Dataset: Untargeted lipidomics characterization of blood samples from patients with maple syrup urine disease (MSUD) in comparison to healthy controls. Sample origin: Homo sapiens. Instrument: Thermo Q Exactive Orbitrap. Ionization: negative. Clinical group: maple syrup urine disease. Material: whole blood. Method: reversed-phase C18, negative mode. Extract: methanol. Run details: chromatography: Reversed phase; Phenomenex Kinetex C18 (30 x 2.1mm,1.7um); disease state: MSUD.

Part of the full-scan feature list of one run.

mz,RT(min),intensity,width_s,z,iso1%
448.184,2.22,1.6e4,3,-,-
682.394,2.23,2.1e5,3,1,36
550.315,2.23,1.8e5,3,1,31
804.400,2.23,1.1e5,2,1,41
1146.711,2.23,4.7e4,3,1,73
315.233,2.23,4.5e4,3,-,-
511.304,2.23,3.6e4,2,-,-
712.441,2.23,3.1e4,3,-,-
630.378,2.25,1.3e5,2,1,35
598.373,2.25,7.2e4,2,-,-
307.264,2.25,6.0e4,3,-,-
563.335,2.25,3.1e4,3,-,-
159.102,2.25,2.0e4,114,-,-
411.275,2.25,1.9e4,4,-,-
470.261,2.25,1.4e4,4,-,-
696.410,2.26,6.6e4,2,-,-
613.396,2.26,6.3e4,6,1,28
648.351,2.26,3.3e4,4,-,-
562.315,2.26,2.5e4,5,-,-
238.912,2.26,2.4e4,5,-,-
718.394,2.26,2.1e4,2,-,-
666.398,2.26,1.8e4,3,-,-
437.267,2.26,1.7e5,3,1,28
560.297,2.26,1.1e5,3,1,32
726.457,2.26,1.1e5,3,1,45
581.287,2.26,9.1e4,5,2,68
608.357,2.26,5.5e4,3,-,-
610.372,2.26,5.1e4,4,-,-
725.388,2.26,4.4e4,3,1,46
564.331,2.26,3.8e4,5,-,-
361.260,2.26,3.5e4,5,-,-
325.668,2.26,3.0e4,3,-,-
510.320,2.26,2.8e4,2,-,-
662.403,2.26,2.0e4,2,-,-
431.316,2.26,1.6e4,3,-,-
151.086,2.26,1.6e4,4,-,-
289.129,2.26,1.5e4,2,-,-
466.330,2.28,1.0e5,3,1,19
651.340,2.28,7.5e4,6,1,38
717.519,2.28,5.8e4,2,-,-
496.304,2.28,4.9e4,3,-,-
506.246,2.28,3.7e4,7,-,-
921.498,2.28,3.3e4,4,-,-
664.346,2.28,2.8e4,5,-,-
225.149,2.28,2.0e4,14,-,-
171.585,2.28,1.8e5,3,-,-
633.528,2.28,1.1e5,2,1,53
609.438,2.28,6.9e4,2,-,-
371.220,2.28,5.6e4,2,-,-
680.415,2.28,4.2e4,3,1,44
323.220,2.28,4.0e4,3,-,-
622.372,2.28,3.9e4,4,-,-
511.400,2.28,2.8e4,2,-,-
674.368,2.28,2.7e4,2,-,-
153.102,2.28,1.9e4,4,-,-
520.408,2.28,1.8e4,5,-,-
1121.644,2.29,1.9e5,3,1,59
576.331,2.29,9.9e4,4,1,39
325.166,2.29,9.1e4,5,-,-
916.519,2.29,6.1e4,13,1,57
507.254,2.29,3.2e4,4,-,-
535.304,2.29,3.1e4,3,-,-
157.034,2.29,2.1e4,9,-,-
315.145,2.29,1.9e4,16,-,-
386.273,2.30,1.4e5,6,-,-
676.383,2.30,8.0e4,3,-,-
421.332,2.30,6.0e4,10,-,-
427.322,2.30,4.9e4,3,-,-
520.304,2.30,4.4e4,2,-,-
150.001,2.30,3.2e4,26,-,-
243.160,2.30,2.4e4,12,-,-
217.039,2.30,2.4e4,62,-,-
309.280,2.30,2.2e4,12,-,-
840.466,2.30,2.2e4,8,-,-
395.262,2.30,2.0e4,5,-,-
347.220,2.31,2.0e5,3,-,-
377.210,2.31,1.9e5,3,-,-
678.399,2.31,1.8e5,3,1,53
573.452,2.31,1.4e5,4,1,41
421.245,2.31,1.3e5,3,-,-
207.555,2.31,1.2e5,3,-,-
224.027,2.31,1.0e5,3,-,-
443.239,2.31,8.5e4,3,-,-
185.081,2.31,8.4e4,10,-,-
914.503,2.31,8.3e4,11,1,72
379.158,2.31,8.1e4,3,-,-
306.200,2.31,7.9e4,15,-,-
518.286,2.31,7.7e4,3,-,-
894.402,2.31,7.7e4,3,-,-
341.306,2.31,7.0e4,3,-,-
493.353,2.31,7.0e4,3,-,-
455.194,2.31,6.4e4,3,-,-
688.382,2.31,6.2e4,3,-,-
240.059,2.31,6.0e4,4,-,-
636.388,2.31,5.1e4,3,-,-
291.232,2.31,4.4e4,4,-,-
437.221,2.31,4.4e4,3,-,-
477.358,2.31,3.5e4,6,-,-
242.176,2.31,3.2e4,15,-,-
429.213,2.31,3.2e4,3,-,-
172.105,2.31,2.6e4,20,-,-
515.374,2.31,2.5e4,7,-,-
151.039,2.31,2.4e4,119,-,-
261.098,2.31,2.4e4,6,-,-
212.129,2.31,2.3e4,7,-,-
504.310,2.33,1.7e5,4,1,24
534.320,2.33,1.2e5,3,-,-
694.431,2.33,8.7e4,4,1,46
692.451,2.33,5.8e4,3,-,-
225.025,2.33,5.6e4,4,-,-
492.345,2.33,5.2e4,3,-,-
325.238,2.33,5.1e4,3,-,-
339.253,2.33,4.2e4,3,-,-
627.410,2.33,4.1e4,5,-,-
227.128,2.33,3.7e4,11,-,-
397.332,2.33,3.1e4,6,-,-
194.905,2.33,2.7e4,9,-,-
273.134,2.33,2.7e4,19,-,-
187.133,2.33,2.2e4,19,-,-
301.130,2.33,2.1e4,7,-,-
266.151,2.33,1.7e4,14,-,-
466.294,2.33,1.7e5,4,-,-
690.399,2.33,1.0e5,3,-,-
892.516,2.33,7.3e4,6,1,50
387.276,2.33,5.7e4,7,-,-
389.270,2.33,4.3e4,5,-,-
905.504,2.33,4.2e4,8,-,-
294.134,2.33,3.7e4,3,-,-
1119.592,2.33,3.6e4,5,-,-
449.327,2.33,3.3e4,7,-,-
217.108,2.33,2.9e4,22,-,-
225.113,2.33,2.2e4,32,-,-
868.497,2.33,2.2e4,7,-,-
471.332,2.34,8.7e4,10,-,-
604.362,2.34,8.7e4,5,-,-
594.377,2.34,5.4e4,3,-,-
415.322,2.34,4.9e4,3,-,-
906.501,2.34,4.1e4,7,1,68
589.447,2.34,4.1e4,6,-,-
471.348,2.34,2.1e4,4,-,-
830.482,2.34,1.8e4,3,-,-
464.316,2.36,2.0e5,3,1,27
433.332,2.36,1.8e5,5,1,33
560.335,2.36,8.4e4,3,-,-
592.362,2.36,5.4e4,3,1,40
305.023,2.36,5.2e4,12,-,-
273.098,2.36,4.0e4,15,-,-
544.301,2.36,3.9e4,3,-,-
720.447,2.36,3.4e4,3,-,-
664.419,2.36,2.4e4,3,-,-
519.405,2.37,8.7e4,9,1,36
918.534,2.37,5.9e4,7,-,-
888.487,2.37,5.9e4,7,1,53
565.447,2.37,3.6e4,8,-,-
285.271,2.37,3.5e4,7,-,-
375.276,2.37,2.4e4,3,-,-
562.351,2.38,1.9e5,3,-,-
381.337,2.38,6.5e4,6,-,-
965.522,2.38,4.1e4,3,-,-
353.200,2.38,2.3e4,6,-,-
485.348,2.39,2.0e5,5,1,24
872.493,2.39,1.6e5,11,1,59
739.501,2.39,9.0e4,3,-,-
339.182,2.39,5.7e4,6,-,-
423.348,2.39,4.2e4,11,-,-
949.529,2.41,2.1e5,4,1,40
323.220,2.41,2.1e5,4,-,-
435.314,2.41,1.8e5,4,-,-
450.299,2.41,1.8e5,4,-,-
901.528,2.41,1.6e5,7,-,-
899.511,2.41,1.5e5,9,-,-
558.332,2.41,1.3e5,4,-,-
517.389,2.41,1.2e5,7,-,-
865.507,2.41,1.1e5,4,-,-
588.367,2.41,1.1e5,4,-,-
844.497,2.41,9.3e4,11,1,42
545.421,2.41,9.0e4,4,-,-
847.517,2.41,8.5e4,5,-,-
219.087,2.41,7.8e4,5,-,-
309.174,2.41,7.2e4,8,-,-
183.102,2.41,6.9e4,6,-,-
221.066,2.41,6.9e4,19,-,-
852.503,2.41,6.1e4,13,-,-
159.065,2.41,5.9e4,33,-,-
353.306,2.41,5.8e4,7,-,-
169.086,2.41,5.6e4,27,-,-
530.325,2.41,5.4e4,6,-,-
435.348,2.41,4.7e4,10,-,-
173.117,2.41,4.5e4,50,-,-
159.029,2.41,4.2e4,139,-,-
213.076,2.41,4.1e4,11,-,-
615.459,2.42,1.3e5,3,-,-
417.340,2.42,1.3e5,4,-,-
818.482,2.42,1.1e5,8,-,-
419.239,2.42,1.0e5,4,-,-
245.103,2.42,1.0e5,7,-,-
411.348,2.42,8.7e4,11,-,-
287.994,2.42,7.6e4,12,-,-
853.505,2.42,7.4e4,6,-,-
159.977,2.42,7.1e4,6,-,-
870.514,2.42,6.9e4,8,-,-
632.393,2.42,6.7e4,7,-,-
173.044,2.42,6.4e4,8,-,-
896.492,2.42,6.0e4,11,-,-
187.097,2.42,6.0e4,11,-,-
159.938,2.42,5.3e4,9,-,-
191.107,2.42,4.6e4,4,-,-
131.033,2.42,3.1e4,6,-,-
165.018,2.42,3.0e4,8,-,-
608.393,2.44,1.8e5,4,-,-
499.364,2.44,1.8e5,5,-,-
473.363,2.44,1.5e5,5,-,-
578.346,2.44,1.4e5,4,-,-
669.459,2.44,1.4e5,3,-,-
491.374,2.44,1.3e5,4,-,-
293.249,2.44,1.1e5,2,-,-
365.164,2.44,9.1e4,10,-,-
567.463,2.44,8.6e4,7,-,-
880.498,2.44,8.5e4,9,-,-
846.513,2.44,6.9e4,8,-,-
842.482,2.44,6.1e4,13,-,-
864.560,2.45,2.0e5,6,1,53
506.325,2.45,2.0e5,4,-,-
425.363,2.45,1.9e5,5,1,26
355.285,2.45,1.7e5,6,-,-
826.488,2.45,1.7e5,12,-,-
212.979,2.45,4.2e4,14,-,-
273.134,2.45,3.9e4,7,-,-
129.091,2.45,2.2e4,69,-,-
592.393,2.47,2.0e5,3,-,-
349.235,2.47,1.7e5,4,-,-
587.452,2.47,1.6e5,4,-,-
656.475,2.47,1.4e5,4,1,38
327.254,2.47,1.2e5,4,-,-
493.390,2.47,1.1e5,6,-,-
785.481,2.47,9.8e4,7,-,-
800.472,2.47,9.0e4,10,-,-
801.476,2.47,7.5e4,4,-,-
872.528,2.47,7.5e4,9,-,-
461.364,2.47,7.0e4,7,-,-
571.436,2.47,6.9e4,8,-,-
136.890,2.47,6.0e4,5,-,-
259.118,2.47,4.7e4,34,-,-
762.493,2.47,4.2e4,7,-,-
313.078,2.48,1.4e5,5,-,-
134.893,2.48,1.2e5,7,-,-
933.535,2.48,1.1e5,8,1,53
461.331,2.48,1.1e5,4,-,-
339.233,2.48,1.1e5,3,-,-
425.186,2.48,7.4e4,11,-,-
836.508,2.48,6.9e4,12,1,73
636.448,2.48,5.1e4,4,-,-
808.477,2.48,5.1e4,8,-,-
513.379,2.48,4.1e4,7,-,-
155.070,2.48,3.1e4,56,-,-
392.309,2.48,2.7e4,9,-,-
810.493,2.50,1.8e5,14,1,54
840.502,2.50,1.8e5,9,1,39
854.519,2.50,1.2e5,12,1,60
856.534,2.50,1.1e5,15,1,54
521.421,2.50,8.5e4,11,1,33
827.491,2.50,6.8e4,12,-,-
729.472,2.50,6.5e4,6,-,-
202.029,2.50,3.3e4,5,-,-
378.241,2.50,2.5e4,7,-,-
788.508,2.51,1.9e5,10,1,37
736.478,2.51,1.2e5,3,-,-
599.544,2.51,1.0e5,3,-,-
475.379,2.51,6.8e4,5,-,-
754.468,2.51,3.3e4,6,-,-
453.395,2.51,3.2e4,6,-,-
361.278,2.51,3.1e4,8,-,-
182.988,2.51,2.6e4,33,-,-
495.406,2.53,1.3e5,4,1,35
403.264,2.53,1.3e5,7,1,32
351.252,2.53,8.3e4,3,-,-
658.490,2.53,7.2e4,6,1,48
451.380,2.53,4.2e4,5,-,-
578.487,2.53,3.7e4,5,-,-
355.322,2.53,2.2e4,4,-,-
617.478,2.53,2.0e4,4,-,-
357.280,2.54,1.9e5,3,-,-
361.296,2.54,1.0e5,5,-,-
477.358,2.54,9.4e4,4,-,-
311.295,2.54,3.7e4,4,-,-
634.409,2.54,3.3e4,5,-,-
633.176,2.54,2.8e4,6,-,-
191.107,2.54,2.0e4,4,-,-
467.286,2.55,1.5e5,16,-,-
784.477,2.55,1.2e5,15,-,-
501.395,2.55,9.7e4,6,1,32
403.306,2.55,4.1e4,3,-,-
463.012,2.55,3.5e4,6,-,-
482.254,2.55,2.5e4,4,-,-
745.486,2.55,2.2e4,3,-,-
143.034,2.55,1.9e4,3,-,-
441.395,2.56,6.9e4,3,-,-
914.576,2.56,6.8e4,15,-,-
515.411,2.56,4.1e4,4,-,-
550.351,2.56,3.9e4,3,-,-
817.506,2.56,3.0e4,3,-,-
217.039,2.56,2.1e4,7,-,-
415.322,2.57,1.8e5,3,1,29
838.523,2.57,1.2e5,12,1,52
917.540,2.57,1.0e5,5,1,44
892.590,2.57,8.1e4,8,1,49
473.283,2.57,6.9e4,2,-,-
423.385,2.57,5.3e4,3,-,-
1026.563,2.57,5.2e4,2,1,75
864.502,2.57,4.8e4,12,1,47
782.498,2.57,4.7e4,4,-,-
833.538,2.57,4.4e4,14,-,-
728.894,2.57,4.4e4,2,2,100
672.188,2.57,2.5e4,7,-,-
463.379,2.57,2.3e4,3,-,-
215.128,2.57,1.9e4,3,-,-
509.330,2.58,1.4e5,3,-,-
903.464,2.58,1.1e5,2,2,79
618.414,2.58,1.1e5,3,1,38
932.587,2.58,1.1e5,5,1,56
451.343,2.58,9.6e4,2,-,-
697.490,2.58,5.4e4,4,1,52
468.289,2.58,4.4e4,25,-,-
798.493,2.58,3.4e4,9,-,-
283.029,2.58,2.2e4,5,-,-
834.551,2.58,1.0e5,6,1,59
386.328,2.58,7.1e4,2,-,-
666.436,2.58,4.1e4,2,-,-
396.218,2.58,2.9e4,2,-,-
131.070,2.58,1.7e4,2,-,-
840.539,2.59,1.6e5,10,-,-
507.351,2.59,1.1e5,2,1,35
1010.567,2.59,9.3e4,4,1,63
930.569,2.59,8.8e4,5,1,43
527.395,2.59,7.3e4,6,-,-
409.369,2.59,7.1e4,5,-,-
376.297,2.59,6.9e4,7,-,-
461.116,2.59,6.5e4,2,-,-
896.566,2.59,6.3e4,8,1,63
242.176,2.59,5.6e4,3,-,-
508.339,2.59,5.4e4,3,-,-
822.494,2.59,3.0e4,10,-,-
236.992,2.59,2.1e4,5,-,-
421.332,2.59,2.1e4,2,-,-
788.545,2.59,2.0e4,2,-,-
731.488,2.60,1.1e5,5,1,48
741.902,2.60,6.1e4,2,2,88
804.540,2.60,3.2e4,2,-,-
465.009,2.60,3.1e4,6,-,-
217.108,2.60,2.8e4,5,-,-
520.393,2.60,2.4e4,4,-,-
479.374,2.61,1.8e5,4,1,38
831.522,2.61,1.5e5,14,1,77
768.482,2.61,1.2e5,8,1,55
215.092,2.61,9.5e4,46,-,-
795.502,2.61,8.7e4,11,-,-
549.452,2.61,7.0e4,13,-,-
685.445,2.61,6.6e4,5,-,-
153.091,2.61,3.5e4,40,-,-
477.395,2.61,2.9e4,7,-,-
218.006,2.61,2.8e4,24,-,-
1072.815,2.62,2.1e5,3,1,71
870.550,2.62,1.9e5,11,-,-
397.369,2.62,1.8e5,3,-,-
447.270,2.62,1.7e5,4,-,-
435.348,2.62,1.3e5,3,-,-
687.461,2.62,1.2e5,5,1,33
341.223,2.62,1.0e5,3,-,-
577.484,2.62,9.4e4,17,-,-
295.207,2.62,9.4e4,5,-,-
841.543,2.62,9.1e4,9,-,-
858.549,2.62,9.0e4,8,1,46
297.047,2.62,6.7e4,5,-,-
273.098,2.62,6.2e4,16,-,-
156.980,2.62,5.5e4,22,-,-
899.649,2.62,5.3e4,4,-,-
243.124,2.62,4.5e4,32,-,-
860.565,2.62,4.1e4,12,-,-
160.973,2.62,4.1e4,28,-,-
241.180,2.62,4.0e4,32,-,-
163.060,2.62,3.7e4,24,-,-
225.113,2.62,3.3e4,30,-,-
183.065,2.62,3.1e4,28,-,-
131.034,2.62,2.9e4,11,-,-
245.139,2.62,2.5e4,11,-,-
425.276,2.62,2.1e5,3,1,34
200.133,2.62,2.0e5,3,-,-
757.657,2.62,1.8e5,3,1,75
379.252,2.62,1.6e5,3,-,-
671.521,2.62,1.5e5,3,-,-
368.242,2.62,1.5e5,3,-,-
159.974,2.62,1.3e5,34,-,-
677.487,2.62,1.3e5,3,-,-
445.371,2.62,1.3e5,4,-,-
539.504,2.62,1.2e5,4,1,47
473.219,2.62,1.1e5,4,-,-
329.269,2.62,1.1e5,4,-,-
407.265,2.62,8.8e4,25,-,-
756.483,2.62,8.3e4,11,-,-
503.411,2.62,7.3e4,9,-,-
